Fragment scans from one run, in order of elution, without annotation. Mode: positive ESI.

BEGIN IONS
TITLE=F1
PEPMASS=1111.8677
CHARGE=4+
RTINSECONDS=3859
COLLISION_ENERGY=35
648.522 122
705.071 297
859.769 73
1012.979 127
1363.800 42
1364.468 64
1408.793 42
1518.147 44
1519.160 999
1576.048 44
END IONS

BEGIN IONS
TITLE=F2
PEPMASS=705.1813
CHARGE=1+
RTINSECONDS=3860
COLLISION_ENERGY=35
316.305 282
442.832 101
455.282 219
500.319 145
517.501 205
528.991 98
534.356 228
535.146 131
540.390 158
541.559 114
572.967 130
574.516 353
583.411 416
616.690 134
619.513 164
639.474 109
645.662 192
648.549 999
659.749 150
660.802 351
661.571 233
667.532 189
669.043 157
677.671 101
686.298 298
687.234 136
691.139 160
696.041 104
END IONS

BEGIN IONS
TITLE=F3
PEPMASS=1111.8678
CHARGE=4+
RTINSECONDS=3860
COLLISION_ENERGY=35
591.917 76
648.551 174
704.913 340
859.623 103
1012.374 94
1013.093 134
1363.682 66
1364.525 93
1408.752 63
1518.140 285
1518.940 999
END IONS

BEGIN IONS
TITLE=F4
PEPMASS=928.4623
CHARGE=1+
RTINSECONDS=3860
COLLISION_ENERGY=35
645.499 69
678.326 43
679.399 88
750.364 78
766.366 138
767.586 406
768.370 999
792.344 62
876.559 84
894.413 76
END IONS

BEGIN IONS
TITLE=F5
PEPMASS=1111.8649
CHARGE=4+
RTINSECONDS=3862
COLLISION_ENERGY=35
591.861 69
639.693 72
648.456 280
696.140 72
704.830 315
705.506 155
859.342 71
1012.598 64
1013.311 189
1050.990 49
1363.998 94
1364.849 71
1408.777 92
1409.966 62
1518.687 953
1519.523 999
1575.494 102
END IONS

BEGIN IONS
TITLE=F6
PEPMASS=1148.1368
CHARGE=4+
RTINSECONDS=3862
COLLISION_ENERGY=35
686.567 51
761.766 41
763.478 41
770.558 186
806.030 52
827.168 156
876.122 136
876.789 357
904.856 48
911.922 77
916.960 68
926.037 635
938.518 48
952.686 60
961.622 803
962.531 56
1334.520 999
1335.274 441
1370.042 623
1370.812 201
1419.355 209
1420.114 233
1469.000 96
1469.822 178
1525.652 155
1526.578 89
1609.646 90
1673.873 40
END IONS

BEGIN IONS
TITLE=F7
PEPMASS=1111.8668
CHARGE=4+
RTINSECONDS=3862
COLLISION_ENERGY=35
591.754 74
639.475 60
648.343 175
648.947 41
705.043 405
1012.846 200
1050.605 58
1363.965 96
1364.762 61
1408.645 108
1518.316 390
1518.977 999
1575.136 45
END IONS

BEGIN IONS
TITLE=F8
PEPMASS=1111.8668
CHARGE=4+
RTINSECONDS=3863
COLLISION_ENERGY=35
583.017 41
591.763 55
592.514 57
648.277 171
648.981 43
695.721 43
696.671 84
705.064 501
705.986 43
859.526 53
1012.731 55
1013.554 267
1051.529 42
1295.724 48
1364.473 132
1365.334 99
1408.942 186
1518.535 140
1519.239 999
1520.079 865
1575.996 120
END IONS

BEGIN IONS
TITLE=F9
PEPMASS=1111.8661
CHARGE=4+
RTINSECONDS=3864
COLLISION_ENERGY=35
592.008 84
648.476 249
695.945 63
705.031 429
859.452 88
1013.017 225
1050.676 88
1363.835 98
1364.750 160
1408.696 100
1409.799 68
1518.680 820
1519.436 999
1575.336 124
END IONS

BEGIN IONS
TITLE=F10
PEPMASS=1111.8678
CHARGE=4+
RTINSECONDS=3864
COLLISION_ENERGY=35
591.779 96
648.490 234
696.571 41
704.938 376
1012.923 164
1363.810 108
1408.695 68
1518.296 499
1519.101 999
1575.102 66
END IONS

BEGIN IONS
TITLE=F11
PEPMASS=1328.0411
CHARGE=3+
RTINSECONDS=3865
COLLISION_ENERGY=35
771.253 115
1036.099 91
1119.043 124
1202.487 130
1203.195 81
1266.239 77
1356.417 167
1357.435 585
1358.359 188
1370.131 167
1371.040 323
1371.741 163
1406.079 100
1406.792 200
1407.584 234
1419.990 163
1421.024 171
1463.013 760
1464.086 494
1476.665 247
1477.504 280
1604.045 252
1605.002 999
1605.936 360
1618.166 360
1618.998 433
1619.847 82
1735.904 85
END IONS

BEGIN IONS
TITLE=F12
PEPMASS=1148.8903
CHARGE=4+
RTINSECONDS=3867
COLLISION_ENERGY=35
622.532 41
761.721 68
770.719 167
818.052 75
819.906 73
827.054 230
876.597 308
904.958 55
905.698 53
911.810 58
912.672 47
926.014 296
926.777 95
952.669 71
961.326 369
962.106 457
1334.643 999
1335.537 422
1370.151 317
1370.945 270
1419.535 309
1420.322 200
1469.061 146
1469.922 254
1525.872 151
1582.641 61
1609.982 46
1674.004 44
END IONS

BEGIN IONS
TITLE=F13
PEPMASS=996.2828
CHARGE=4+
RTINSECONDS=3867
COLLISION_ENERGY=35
774.886 273
808.215 359
859.898 279
860.630 292
908.844 190
909.755 805
910.446 203
914.177 744
937.112 177
937.743 218
938.722 348
975.170 311
976.317 599
1008.944 188
1069.214 202
1070.435 999
1080.990 413
1081.644 550
1082.646 247
1117.609 257
1130.943 555
1131.697 211
1187.273 203
1216.137 663
1216.909 390
1240.975 233
1357.532 198
1371.236 227
END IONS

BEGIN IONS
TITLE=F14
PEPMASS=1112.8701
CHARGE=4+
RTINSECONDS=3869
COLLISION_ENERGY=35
639.495 55
648.469 294
696.164 55
705.043 415
706.052 54
859.504 42
1013.202 274
1051.034 56
1364.155 61
1364.907 102
1408.718 134
1409.766 56
1518.568 211
1519.205 999
1519.972 653
1575.490 50
1576.315 41
END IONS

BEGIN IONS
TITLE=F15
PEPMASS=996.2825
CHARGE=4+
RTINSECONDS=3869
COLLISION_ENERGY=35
725.976 256
744.527 195
775.607 162
860.584 206
905.546 200
909.110 470
910.060 274
914.253 363
914.990 352
938.256 204
948.420 164
975.987 819
978.958 184
1067.860 208
1069.888 362
1070.568 436
1081.250 999
1082.116 520
1082.805 162
1118.309 223
1119.607 301
1130.517 347
1131.278 191
1132.100 195
1187.422 242
1216.587 517
1240.341 293
1370.998 250
END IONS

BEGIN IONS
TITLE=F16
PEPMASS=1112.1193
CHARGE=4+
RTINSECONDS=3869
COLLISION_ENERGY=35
640.025 56
648.237 152
673.439 66
696.114 70
704.952 212
803.369 49
859.472 51
860.110 62
1012.693 271
1295.597 42
1363.884 104
1408.866 108
1518.536 999
1519.262 95
1574.990 88
END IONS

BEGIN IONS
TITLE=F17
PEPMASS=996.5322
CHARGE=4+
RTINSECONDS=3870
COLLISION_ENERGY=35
757.397 121
771.075 170
776.038 154
804.583 205
860.446 296
905.313 173
910.088 269
911.091 194
914.460 150
915.328 162
975.791 193
976.494 154
1037.835 190
1068.040 183
1068.819 138
1070.159 364
1071.110 362
1081.780 999
1082.788 162
1130.785 430
1131.748 201
1132.605 128
1187.726 173
1202.942 207
1215.777 469
1216.753 366
1357.172 165
1370.332 142
END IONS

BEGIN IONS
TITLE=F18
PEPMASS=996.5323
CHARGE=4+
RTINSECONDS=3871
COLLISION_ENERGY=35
640.317 349
745.391 159
851.629 150
860.177 269
861.238 327
909.730 557
910.981 238
915.177 367
938.303 234
975.827 806
976.693 227
1068.235 313
1070.840 988
1081.377 999
1082.284 718
1083.146 372
1130.328 334
1131.419 344
1132.730 206
1158.008 180
1187.871 239
1203.672 188
1215.730 239
1216.798 231
1241.637 149
1249.803 152
1274.606 143
1371.385 147
END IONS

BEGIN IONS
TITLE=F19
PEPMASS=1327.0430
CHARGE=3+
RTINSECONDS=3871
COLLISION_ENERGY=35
771.062 144
1036.240 131
1038.103 96
1119.524 88
1201.566 82
1202.530 114
1356.535 293
1357.468 847
1358.437 163
1369.624 83
1370.451 136
1371.156 476
1405.779 99
1406.756 400
1407.630 252
1419.918 226
1420.787 119
1463.067 896
1464.007 593
1476.495 448
1477.448 416
1604.599 999
1605.363 468
1605.996 498
1617.868 321
1618.720 628
1619.638 223
1735.788 111
END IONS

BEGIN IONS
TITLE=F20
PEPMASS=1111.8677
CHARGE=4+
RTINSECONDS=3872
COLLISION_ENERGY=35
583.014 42
639.659 42
648.417 183
696.140 57
705.010 484
706.071 48
859.438 45
860.044 40
1013.258 270
1050.901 63
1364.915 115
1408.771 77
1518.400 94
1519.212 999
1519.875 636
1575.340 42
1576.177 41
END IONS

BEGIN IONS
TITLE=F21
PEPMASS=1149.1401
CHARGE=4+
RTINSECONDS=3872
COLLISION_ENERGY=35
713.947 77
770.589 160
826.825 146
827.531 100
869.364 64
876.688 339
877.476 53
904.828 47
912.114 50
925.837 149
926.536 188
961.479 416
962.413 251
1335.034 999
1335.889 295
1370.077 107
1370.919 329
1371.837 57
1419.908 251
1420.693 252
1421.448 43
1469.536 120
1470.339 194
1525.635 57
1526.561 115
1582.856 56
1673.886 45
END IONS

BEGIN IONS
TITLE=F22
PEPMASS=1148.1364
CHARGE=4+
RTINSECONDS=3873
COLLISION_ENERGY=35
714.075 54
770.556 156
819.870 41
826.770 133
827.455 68
869.631 46
876.405 239
877.073 169
904.819 50
911.830 49
916.996 58
925.985 367
926.985 50
961.475 515
962.256 233
1334.292 266
1335.134 999
1357.899 47
1369.599 84
1370.516 391
1371.355 76
1419.547 222
1420.302 257
1421.054 53
1468.942 98
1469.728 143
1525.777 165
1609.217 54
END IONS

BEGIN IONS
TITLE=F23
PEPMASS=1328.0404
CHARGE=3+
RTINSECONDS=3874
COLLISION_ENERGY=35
771.090 126
1036.262 87
1070.420 88
1202.672 175
1240.520 79
1356.371 139
1357.378 628
1358.352 168
1370.354 279
1371.358 342
1406.112 173
1406.954 312
1407.746 116
1419.839 190
1420.722 101
1462.814 313
1463.547 551
1464.324 239
1476.304 288
1477.137 235
1477.776 100
1478.384 85
1604.120 363
1605.047 999
1605.903 359
1617.684 141
1618.400 326
1619.058 223
END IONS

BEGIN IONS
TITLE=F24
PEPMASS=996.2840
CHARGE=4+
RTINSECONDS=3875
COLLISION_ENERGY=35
544.208 132
620.519 117
770.346 130
772.838 129
803.661 300
804.911 143
859.928 266
909.589 273
911.559 185
914.468 754
919.653 180
937.846 513
974.049 189
975.771 495
976.548 178
977.850 155
1067.367 133
1068.313 184
1070.424 607
1081.276 759
1082.200 547
1119.293 171
1130.780 999
1132.042 156
1187.453 221
1203.758 366
1215.912 336
1237.617 166
END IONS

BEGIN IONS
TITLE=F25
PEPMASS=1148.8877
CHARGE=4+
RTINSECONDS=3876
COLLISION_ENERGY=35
686.460 49
770.649 214
817.881 49
820.016 64
827.014 222
867.675 46
869.614 57
876.484 369
877.186 134
905.197 45
912.054 77
926.155 451
927.074 62
953.163 64
961.699 999
962.866 63
1334.525 938
1335.413 735
1357.720 49
1370.083 370
1370.928 274
1419.573 286
1420.482 431
1469.089 76
1469.809 226
1525.595 118
1526.847 117
1609.697 83
END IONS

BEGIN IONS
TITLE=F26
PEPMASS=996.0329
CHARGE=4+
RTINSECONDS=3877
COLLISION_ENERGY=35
606.058 190
754.994 344
774.972 357
788.436 231
860.380 313
885.769 173
905.530 390
909.535 523
914.449 475
934.093 136
937.891 188
975.765 605
976.475 161
977.316 193
985.512 259
1037.464 160
1069.944 223
1070.692 186
1081.079 580
1081.710 288
1119.032 260
1129.506 282
1130.732 999
1139.651 143
1215.463 878
1216.591 362
1371.052 254
1486.911 158
END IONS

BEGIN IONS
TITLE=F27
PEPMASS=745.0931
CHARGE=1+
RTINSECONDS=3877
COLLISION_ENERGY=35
453.536 50
582.416 47
624.119 43
673.658 42
701.068 46
703.538 125
704.145 999
721.859 209
725.786 42
726.847 121
END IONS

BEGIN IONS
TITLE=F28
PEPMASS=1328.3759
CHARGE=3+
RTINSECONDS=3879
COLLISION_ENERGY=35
626.017 80
771.198 117
773.236 87
1036.084 112
1037.210 83
1038.327 94
1119.299 84
1357.063 456
1357.698 332
1358.331 370
1370.718 129
1371.498 270
1372.453 84
1407.230 477
1420.201 87
1421.171 149
1462.608 97
1463.231 381
1464.108 839
1476.535 197
1477.516 305
1478.642 101
1604.587 569
1605.548 999
1606.497 152
1618.245 245
1619.249 445
1737.012 79
END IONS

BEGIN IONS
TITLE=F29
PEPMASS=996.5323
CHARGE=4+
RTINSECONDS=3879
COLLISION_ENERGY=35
803.900 173
877.215 124
909.728 365
911.173 148
914.679 332
938.107 145
975.627 188
976.553 423
1068.023 165
1069.012 177
1070.700 999
1081.224 349
1082.271 533
1117.621 195
1118.594 133
1119.589 128
1130.650 434
1158.736 150
1188.406 198
1202.441 171
1207.528 130
1215.865 302
1216.785 536
1217.417 129
1238.257 128
1240.157 213
1266.393 223
1371.716 221
END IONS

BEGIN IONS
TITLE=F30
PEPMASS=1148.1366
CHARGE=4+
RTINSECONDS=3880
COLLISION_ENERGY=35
714.082 56
770.623 190
820.082 45
827.141 244
869.737 79
876.653 344
877.502 60
904.936 65
912.077 67
926.125 324
926.973 57
939.016 56
952.861 46
961.668 536
962.501 92
1334.665 281
1335.582 999
1370.069 108
1370.899 433
1371.903 40
1419.591 142
1420.512 406
1469.036 64
1469.977 224
1526.083 125
1609.904 70
END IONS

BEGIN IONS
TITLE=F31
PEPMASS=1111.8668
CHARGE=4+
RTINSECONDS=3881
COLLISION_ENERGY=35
583.240 51
648.340 183
696.108 52
705.072 384
1012.750 199
1050.328 49
1363.684 53
1364.387 44
1408.635 66
1518.242 779
1518.869 999
1575.146 161
END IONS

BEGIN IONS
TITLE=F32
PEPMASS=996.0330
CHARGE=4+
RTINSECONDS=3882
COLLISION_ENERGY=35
693.776 145
803.232 168
804.641 180
860.142 215
861.090 111
910.013 270
914.337 244
928.672 101
951.420 188
974.414 89
975.688 362
978.100 89
1036.965 116
1080.880 872
1118.404 250
1130.727 999
1141.635 206
1157.988 288
1173.298 109
1204.506 188
1209.981 146
1215.783 567
1216.889 108
1223.791 108
1240.318 130
1265.309 93
1357.859 91
1370.931 296
END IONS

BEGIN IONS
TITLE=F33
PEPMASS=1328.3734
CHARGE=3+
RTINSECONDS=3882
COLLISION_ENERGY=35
624.000 49
771.102 113
773.166 123
1036.208 81
1038.174 59
1119.554 116
1203.263 114
1356.998 352
1357.796 298
1358.446 231
1371.010 275
1371.938 138
1407.020 309
1408.034 164
1420.082 49
1421.130 129
1463.033 377
1463.887 503
1464.714 108
1476.910 230
1478.064 170
1604.243 109
1605.188 999
1606.138 443
1618.053 166
1619.108 330
1619.979 103
1736.502 80
END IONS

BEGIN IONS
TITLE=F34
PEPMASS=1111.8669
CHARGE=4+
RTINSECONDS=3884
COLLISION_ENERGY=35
648.380 142
704.847 194
859.684 48
1012.590 95
1363.688 45
1408.760 76
1518.510 999
1574.963 63
END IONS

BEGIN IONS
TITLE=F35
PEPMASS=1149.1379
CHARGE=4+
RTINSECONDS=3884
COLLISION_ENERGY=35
713.941 77
770.552 173
818.138 84
820.135 85
827.167 390
868.005 98
876.599 728
877.455 98
905.136 125
912.272 157
926.100 617
927.120 140
938.121 91
961.388 636
962.164 690
1334.598 551
1335.216 882
1335.856 999
1370.260 300
1371.046 893
1419.556 176
1420.278 584
1420.927 269
1469.632 326
1470.307 229
1525.961 195
1526.750 145
1609.649 102
END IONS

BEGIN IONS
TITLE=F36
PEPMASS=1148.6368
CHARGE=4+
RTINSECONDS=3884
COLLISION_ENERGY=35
713.818 70
714.546 55
770.455 152
826.954 135
827.687 57
862.369 74
867.490 42
876.408 281
877.264 78
912.237 46
926.063 361
961.592 570
1334.469 999
1335.341 317
1358.543 42
1369.702 182
1370.487 246
1419.298 179
1419.965 341
1468.922 274
1469.656 143
1525.487 154
1526.404 40
1673.347 44
END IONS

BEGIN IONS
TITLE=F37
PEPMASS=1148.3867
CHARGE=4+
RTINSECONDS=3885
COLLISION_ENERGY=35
770.240 81
771.064 76
791.989 41
826.830 154
827.547 43
856.183 54
876.392 132
877.061 65
926.113 173
938.069 97
961.429 426
1334.510 999
1369.890 218
1370.662 57
1419.429 451
1468.715 109
1469.562 77
1525.151 84
1526.184 40
END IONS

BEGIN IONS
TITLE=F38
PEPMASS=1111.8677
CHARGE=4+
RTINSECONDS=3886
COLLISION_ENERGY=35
591.730 60
639.522 42
648.317 199
696.223 58
705.082 439
859.500 50
1012.992 269
1363.995 103
1364.783 69
1408.662 99
1414.138 43
1518.648 639
1519.489 999
1575.378 62
END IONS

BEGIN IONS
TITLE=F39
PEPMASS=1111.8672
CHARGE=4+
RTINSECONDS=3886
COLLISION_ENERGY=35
648.513 221
695.881 72
704.888 306
859.440 47
1012.611 125
1013.225 107
1050.500 66
1363.942 99
1364.630 67
1408.701 87
1518.575 999
1519.393 328
1574.888 76
END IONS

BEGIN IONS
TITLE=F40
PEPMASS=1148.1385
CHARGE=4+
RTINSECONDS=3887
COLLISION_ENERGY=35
686.594 54
713.833 89
761.594 59
770.446 243
812.813 60
827.016 329
867.330 52
876.504 410
877.486 47
905.150 87
911.950 89
926.066 278
926.839 57
952.659 71
961.615 610
1044.900 47
1251.393 52
1334.499 999
1335.265 364
1336.163 45
1369.747 85
1370.408 323
1419.229 238
1420.042 390
1469.258 459
1525.437 149
1526.364 93
1609.895 81
END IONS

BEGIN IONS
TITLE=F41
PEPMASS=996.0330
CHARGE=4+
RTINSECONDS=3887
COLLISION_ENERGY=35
528.650 318
537.510 280
660.723 254
775.151 422
794.949 232
859.881 771
860.826 244
908.742 781
919.251 412
926.941 394
937.928 270
941.016 360
1026.577 270
1069.666 569
1080.760 596
1081.968 885
1128.576 411
1130.079 440
1130.797 999
1157.398 265
1187.074 677
1188.000 515
1202.393 322
1215.747 601
1216.707 343
1243.357 269
1357.931 289
1576.933 236
END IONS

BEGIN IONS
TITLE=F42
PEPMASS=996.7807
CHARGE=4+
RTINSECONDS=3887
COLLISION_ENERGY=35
744.989 173
772.360 131
802.895 154
808.831 129
816.756 98
839.896 141
851.535 111
865.455 154
886.814 118
909.710 151
914.680 309
975.894 376
976.774 221
978.831 155
1039.839 93
1068.295 500
1069.074 92
1070.557 999
1071.332 381
1082.324 394
1118.412 161
1131.698 136
1158.348 195
1187.744 232
1206.686 130
1216.925 109
1217.694 100
1222.866 106
END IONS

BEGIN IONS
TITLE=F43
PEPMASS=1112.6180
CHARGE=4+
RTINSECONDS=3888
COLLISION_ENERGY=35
591.767 73
639.582 52
648.487 267
695.973 51
705.035 499
859.345 56
860.129 63
1012.570 81
1013.196 367
1050.599 47
1363.935 126
1364.767 68
1408.642 160
1409.707 50
1518.685 999
1519.532 901
1575.208 89
1576.140 83
END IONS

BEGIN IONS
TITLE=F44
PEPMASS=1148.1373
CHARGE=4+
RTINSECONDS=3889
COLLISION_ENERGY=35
686.499 52
770.372 178
771.007 48
812.911 43
820.136 70
826.862 226
827.619 100
869.595 104
876.506 414
877.197 65
905.120 63
911.984 54
925.991 271
938.110 56
961.565 703
1334.548 999
1335.272 458
1369.766 167
1370.435 417
1419.569 372
1420.287 199
1469.196 329
1525.559 111
1582.947 47
1609.672 106
1673.710 66
END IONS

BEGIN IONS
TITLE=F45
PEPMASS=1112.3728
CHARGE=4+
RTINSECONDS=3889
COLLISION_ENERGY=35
591.819 69
648.259 380
648.982 69
696.052 117
696.818 57
705.020 558
859.454 54
1012.596 206
1013.337 86
1014.496 49
1050.454 88
1363.974 187
1364.872 79
1408.539 142
1409.805 50
1518.405 902
1519.182 999
1575.043 102
1575.700 109
1631.681 53
END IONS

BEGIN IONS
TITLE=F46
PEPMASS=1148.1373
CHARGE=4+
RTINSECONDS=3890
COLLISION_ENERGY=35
714.453 131
770.620 90
784.437 41
811.839 70
826.985 220
869.830 71
876.625 155
912.086 59
926.125 318
961.663 455
1137.325 42
1334.371 999
1357.579 41
1369.738 193
1370.446 201
1419.003 57
1419.636 162
1420.253 43
1469.005 204
1525.301 90
1609.546 60
END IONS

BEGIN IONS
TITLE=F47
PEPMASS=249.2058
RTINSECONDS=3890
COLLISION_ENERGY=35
100.888 56
114.853 297
116.896 143
172.952 999
174.930 77
203.196 42
230.946 190
END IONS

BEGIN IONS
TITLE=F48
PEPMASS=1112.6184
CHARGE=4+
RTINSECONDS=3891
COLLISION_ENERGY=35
591.842 49
639.609 41
648.406 219
696.170 75
704.967 583
859.679 90
1013.104 280
1295.773 43
1363.928 86
1364.718 221
1408.741 78
1409.730 71
1518.206 163
1518.809 665
1519.608 999
1575.524 144
END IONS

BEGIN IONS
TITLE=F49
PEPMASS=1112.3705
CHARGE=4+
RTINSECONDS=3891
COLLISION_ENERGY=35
639.476 43
648.480 164
696.014 51
704.836 295
705.490 63
1012.669 178
1363.933 68
1408.812 74
1518.116 83
1518.872 999
1575.670 49
END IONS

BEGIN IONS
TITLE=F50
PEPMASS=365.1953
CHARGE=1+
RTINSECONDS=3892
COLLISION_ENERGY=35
203.113 67
321.193 41
347.151 999
END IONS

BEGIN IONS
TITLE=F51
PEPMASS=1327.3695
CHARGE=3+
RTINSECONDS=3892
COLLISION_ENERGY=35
771.099 136
1035.999 129
1119.784 97
1128.355 100
1167.428 103
1355.842 95
1356.492 254
1357.341 999
1370.047 366
1371.005 453
1406.029 235
1406.854 321
1407.568 167
1419.785 196
1420.823 166
1462.498 367
1463.533 765
1476.004 314
1476.949 578
1477.948 177
1604.194 709
1605.085 969
1606.001 107
1617.486 307
1618.440 819
1619.285 144
1619.903 110
1736.071 140
END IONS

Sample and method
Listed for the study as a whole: Petroselinum crispum, blank sample
MS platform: LTQ-FT (Thermo Fisher Scientific)
This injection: cultivar: Paramount; treatment: greenhouse grown, 34S labeled; organism: Petroselinum crispum; tissue: shoot
Data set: LC-MS analysis of parsley
